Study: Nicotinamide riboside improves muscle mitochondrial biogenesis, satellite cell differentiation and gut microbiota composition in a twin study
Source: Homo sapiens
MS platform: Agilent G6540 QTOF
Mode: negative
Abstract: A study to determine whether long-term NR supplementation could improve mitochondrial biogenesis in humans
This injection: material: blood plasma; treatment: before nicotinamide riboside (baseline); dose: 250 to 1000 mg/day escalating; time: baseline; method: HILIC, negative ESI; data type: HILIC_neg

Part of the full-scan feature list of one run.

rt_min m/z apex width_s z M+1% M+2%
6.75 418.993 1.0e3 12 - - -
6.75 470.998 9.7e2 13 - - -
6.75 436.994 8.3e2 15 - - -
6.75 627.001 8.3e2 27 - - -
6.75 531.001 8.0e2 12 - - -
6.76 472.998 1.0e3 32 - - -
6.76 450.992 1.0e3 17 - - -
6.76 762.995 8.4e2 9 - - -
6.76 366.985 8.2e2 5 - - -
6.76 346.995 8.2e2 20 - - -
6.77 326.992 1.2e3 14 - - -
6.77 522.997 1.0e3 46 - - -
6.77 418.998 8.9e2 10 - - -
6.78 300.994 1.1e3 28 - - -
6.78 466.996 9.4e2 26 - - -
6.78 449.001 8.8e2 9 - - -
6.78 581.000 8.3e2 15 - - -
6.78 388.990 8.0e2 12 - - -
6.78 500.991 8.0e2 5 - - -
6.79 308.998 1.3e3 23 - - -
6.79 428.986 9.4e2 4 - - -
6.79 548.996 8.5e2 12 - - -
6.79 394.992 7.9e2 17 - - -
6.81 368.989 8.4e2 6 - - -
6.82 322.996 9.3e2 5 - - -
6.82 386.989 8.2e2 9 - - -
6.82 488.996 8.2e2 4 - - -
6.83 294.985 1.0e3 7 - - -
6.83 499.000 8.5e2 20 - - -
6.84 611.001 8.5e2 10 - - -
6.84 434.999 8.2e2 8 - - -
6.84 378.995 8.0e2 13 - - -
6.85 628.996 8.2e2 4 - - -
6.85 274.994 8.0e2 6 - - -
6.86 326.988 9.3e2 4 - - -
6.86 338.998 8.4e2 12 - - -
6.86 551.002 8.0e2 4 - - -
6.87 450.990 1.1e3 4 - - -
6.87 544.999 8.0e2 9 - - -
6.88 341.005 8.6e2 6 - - -
6.89 458.990 8.7e2 15 - - -
6.89 360.996 7.9e2 11 - - -
6.90 438.997 1.0e3 5 - - -
6.90 540.994 9.5e2 12 - - -
6.90 468.995 9.2e2 6 - - -
6.90 506.996 8.3e2 19 - - -
6.90 366.990 8.0e2 9 - - -
6.91 489.000 9.4e2 4 - - -
6.91 402.991 8.6e2 11 - - -
6.92 376.990 1.1e3 43 - - -
6.92 549.002 8.7e2 5 - - -
6.93 390.998 1.1e3 42 - - -
6.93 432.995 9.4e2 55 - - -
6.93 400.995 9.1e2 45 - - -
6.93 342.988 8.6e2 21 - - -
6.93 230.989 8.0e2 6 - - -
6.94 268.054 1.2e3 3 - - -
6.94 421.001 1.1e3 6 - - -
6.94 331.113 8.3e2 2 - - -
6.94 712.996 8.0e2 18 - - -
6.95 597.006 9.9e2 4 - - -
6.95 645.009 9.5e2 9 - - -
6.95 555.001 8.5e2 40 - - -
6.95 384.994 8.5e2 18 - - -
6.95 469.001 8.4e2 2 - - -
6.95 576.991 8.0e2 5 - - -
6.96 324.992 1.1e3 50 - - -
6.96 372.989 8.4e2 4 - - -
6.97 276.993 1.1e3 30 - - -
6.97 405.002 9.1e2 12 - - -
6.98 406.999 8.9e2 4 - - -
6.98 779.002 8.8e2 23 - - -
6.98 465.001 8.7e2 12 - - -
6.98 473.001 8.5e2 14 - - -
6.98 440.993 8.1e2 7 - - -
6.99 268.988 1.1e3 23 - - -
6.99 538.997 8.9e2 26 - - -
7.00 314.992 1.2e3 25 - - -
7.00 586.994 9.0e2 4 - - -
7.00 665.001 8.8e2 17 - - -
7.00 402.997 8.4e2 4 - - -
7.02 452.996 8.7e2 51 - - -
7.02 426.988 8.2e2 6 - - -
7.03 486.997 9.4e2 31 - - -
7.03 422.998 9.0e2 19 - - -
7.04 242.989 9.4e2 10 - - -
7.04 600.997 8.3e2 9 - - -
7.05 306.991 8.3e2 7 - - -
7.05 366.991 8.3e2 6 - - -
7.05 739.000 7.9e2 14 - - -
7.06 378.996 8.4e2 12 - - -
7.06 504.999 8.3e2 26 - - -
7.06 511.001 8.2e2 7 - - -
7.06 470.998 8.1e2 11 - - -
7.06 118.993 7.9e2 10 - - -
7.07 356.993 1.1e3 25 - - -
7.07 338.993 9.8e2 12 - - -
7.07 113.989 9.6e2 21 - - -
7.07 615.000 8.5e2 8 - - -
7.08 430.990 1.0e3 8 - - -
7.08 436.991 8.9e2 4 - - -
7.08 286.990 7.9e2 6 - - -
7.08 663.006 7.9e2 9 - - -
7.09 512.994 9.6e2 7 - - -
7.10 314.992 9.6e2 15 - - -
7.10 442.995 8.7e2 6 - - -
7.10 422.996 8.3e2 6 - - -
7.11 549.002 1.1e3 10 - - -
7.11 454.999 9.8e2 23 - - -
7.11 410.993 8.0e2 15 - - -
7.12 653.000 8.9e2 35 - - -
7.13 490.995 9.7e2 23 - - -
7.13 450.994 9.4e2 37 - - -
7.13 472.993 9.3e2 10 - - -
7.13 322.994 9.2e2 11 - - -
7.14 294.986 1.1e3 12 - - -
7.14 408.992 9.4e2 4 - - -
7.14 400.993 9.0e2 12 - - -
7.15 244.986 1.3e3 31 - - -
7.15 358.996 1.1e3 25 - - -
7.15 647.000 8.8e2 13 - - -
7.15 660.993 8.3e2 9 - - -
7.16 599.002 9.2e2 12 - - -
7.16 723.003 8.7e2 14 - - -
7.17 696.996 8.2e2 4 - - -
7.17 412.989 8.1e2 27 - - -
7.18 418.997 8.7e2 7 - - -
7.19 823.001 9.0e2 7 - - -
7.19 336.994 8.0e2 8 - - -
7.19 180.989 7.9e2 35 - - -
7.20 500.998 8.7e2 16 - - -
7.20 572.997 8.3e2 64 - - -
7.21 356.997 1.2e3 12 - - -
7.21 581.007 8.1e2 3 - - -
7.22 537.002 1.3e3 7 - - -
7.22 320.995 9.9e2 5 - - -
7.22 596.999 8.9e2 18 - - -
7.22 436.999 8.4e2 12 - - -
7.22 292.988 8.4e2 17 - - -
7.22 354.995 8.1e2 10 - - -
7.23 338.992 9.8e2 12 - - -
7.23 548.995 8.0e2 9 - - -
7.24 400.989 9.9e2 8 - - -
7.24 300.994 9.2e2 18 - - -
7.24 506.991 8.8e2 10 - - -
7.24 464.993 8.1e2 4 - - -
7.25 386.991 1.1e3 21 - - -
7.25 589.007 8.9e2 4 - - -
7.25 777.005 8.4e2 12 - - -
7.26 452.993 9.8e2 8 - - -
7.26 231.932 8.9e2 9 - - -
7.26 518.996 8.6e2 11 - - -
7.26 567.000 8.1e2 20 - - -
7.27 484.994 8.6e2 7 - - -
7.27 472.999 8.3e2 7 - - -
7.27 372.995 8.3e2 2 - - -
7.27 655.003 8.2e2 15 - - -
7.27 534.998 8.1e2 51 - - -
7.28 358.996 1.0e3 7 - - -
7.28 528.997 8.1e2 46 - - -
7.29 490.992 9.5e2 6 - - -
7.29 547.001 9.3e2 4 - - -
7.30 294.988 8.1e2 9 - - -
7.31 426.996 1.1e3 7 - - -
7.31 396.993 8.4e2 25 - - -
7.32 1033.989 1.1e3 41 1 64 -
7.34 602.998 8.1e2 11 - - -
7.36 582.997 1.0e3 9 - - -
7.36 366.998 9.1e2 12 - - -
7.36 406.993 9.1e2 20 - - -
7.36 502.994 8.8e2 21 - - -
7.37 228.989 1.1e3 2 - - -
7.37 434.995 9.4e2 24 - - -
7.37 508.994 8.9e2 21 - - -
7.37 468.992 8.6e2 5 - - -
7.37 476.993 8.0e2 10 - - -
7.38 268.988 1.0e3 12 - - -
7.38 338.990 1.0e3 5 - - -
7.38 248.961 9.2e2 5 - - -
7.38 540.995 9.0e2 13 - - -
7.38 425.000 8.3e2 4 - - -
7.40 438.995 8.5e2 31 - - -
7.40 400.997 7.9e2 12 - - -
7.41 342.991 9.1e2 7 - - -
7.43 647.002 8.6e2 15 - - -
7.44 258.999 8.6e2 9 - - -
7.45 420.997 8.1e2 10 - - -
7.46 408.993 9.8e2 19 - - -
7.46 631.001 8.1e2 29 - - -
7.47 318.989 8.4e2 12 - - -
7.48 391.002 8.9e2 3 - - -
7.48 402.997 8.4e2 20 - - -
7.50 352.995 8.9e2 4 - - -
7.50 490.995 8.9e2 50 - - -
7.51 350.992 1.1e3 19 - - -
7.51 572.997 9.4e2 31 - - -
7.52 452.994 8.4e2 16 - - -
7.52 422.991 8.1e2 7 - - -
7.53 324.993 9.7e2 28 - - -
7.58 160.842 1.0e3 7 - - -
